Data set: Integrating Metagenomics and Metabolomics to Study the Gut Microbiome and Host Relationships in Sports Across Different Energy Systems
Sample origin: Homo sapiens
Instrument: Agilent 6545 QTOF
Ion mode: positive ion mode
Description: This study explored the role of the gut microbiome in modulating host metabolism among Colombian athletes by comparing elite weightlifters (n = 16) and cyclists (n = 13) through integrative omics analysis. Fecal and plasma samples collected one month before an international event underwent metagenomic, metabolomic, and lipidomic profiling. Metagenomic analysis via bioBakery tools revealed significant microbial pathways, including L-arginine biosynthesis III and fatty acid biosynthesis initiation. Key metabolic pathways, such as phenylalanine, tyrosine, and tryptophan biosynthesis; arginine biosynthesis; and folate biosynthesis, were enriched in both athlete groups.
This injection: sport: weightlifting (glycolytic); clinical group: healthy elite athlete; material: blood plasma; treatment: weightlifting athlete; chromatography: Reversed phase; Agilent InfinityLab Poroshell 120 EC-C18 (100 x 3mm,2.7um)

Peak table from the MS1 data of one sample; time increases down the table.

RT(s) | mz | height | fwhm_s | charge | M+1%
1043 | 822.755 | 3.4e3 | 46 | - | -
1043 | 580.502 | 2.9e3 | 17 | - | -
1043 | 901.805 | 2.7e3 | 32 | 1 | 71
1043 | 549.410 | 2.4e3 | 11 | - | -
1043 | 719.580 | 2.3e3 | 12 | - | -
1043 | 933.511 | 2.2e3 | 28 | - | -
1043 | 892.797 | 2.2e3 | 21 | - | -
1044 | 393.298 | 8.3e3 | 4 | - | -
1044 | 854.574 | 8.0e3 | 22 | - | -
1044 | 111.044 | 5.4e3 | 5 | - | -
1044 | 566.413 | 5.2e3 | 12 | - | -
1044 | 778.691 | 2.5e3 | 45 | - | -
1044 | 796.739 | 2.3e3 | 24 | - | -
1044 | 722.558 | 2.1e3 | 8 | - | -
1044 | 771.648 | 2.1e3 | 9 | - | -
1044 | 1036.822 | 1.9e3 | 16 | - | -
1045 | 906.492 | 6.9e3 | 44 | - | -
1045 | 355.285 | 3.2e3 | 10 | - | -
1045 | 1014.765 | 2.4e3 | 18 | 2 | 98
1045 | 890.499 | 2.3e3 | 19 | - | -
1045 | 789.696 | 1.9e3 | 5 | - | -
1046 | 1056.297 | 3.4e3 | 49 | - | -
1046 | 878.478 | 2.7e3 | 63 | - | -
1046 | 547.404 | 2.2e3 | 24 | - | -
1046 | 880.660 | 2.2e3 | 6 | - | -
1046 | 866.498 | 2.0e3 | 18 | - | -
1046 | 572.439 | 1.9e3 | 6 | - | -
1046 | 791.627 | 1.8e3 | 12 | - | -
1047 | 601.528 | 5.7e3 | 8 | 1 | 34
1047 | 798.631 | 5.1e3 | 15 | - | -
1047 | 589.444 | 3.6e3 | 13 | - | -
1047 | 976.495 | 3.3e3 | 33 | - | -
1047 | 1037.784 | 3.0e3 | 65 | - | -
1047 | 567.461 | 2.6e3 | 4 | - | -
1047 | 774.647 | 2.6e3 | 7 | - | -
1047 | 957.020 | 2.4e3 | 7 | - | -
1047 | 953.706 | 2.3e3 | 5 | - | -
1047 | 1001.286 | 2.1e3 | 13 | - | -
1047 | 842.618 | 1.9e3 | 8 | - | -
1047 | 981.273 | 1.7e3 | 8 | - | -
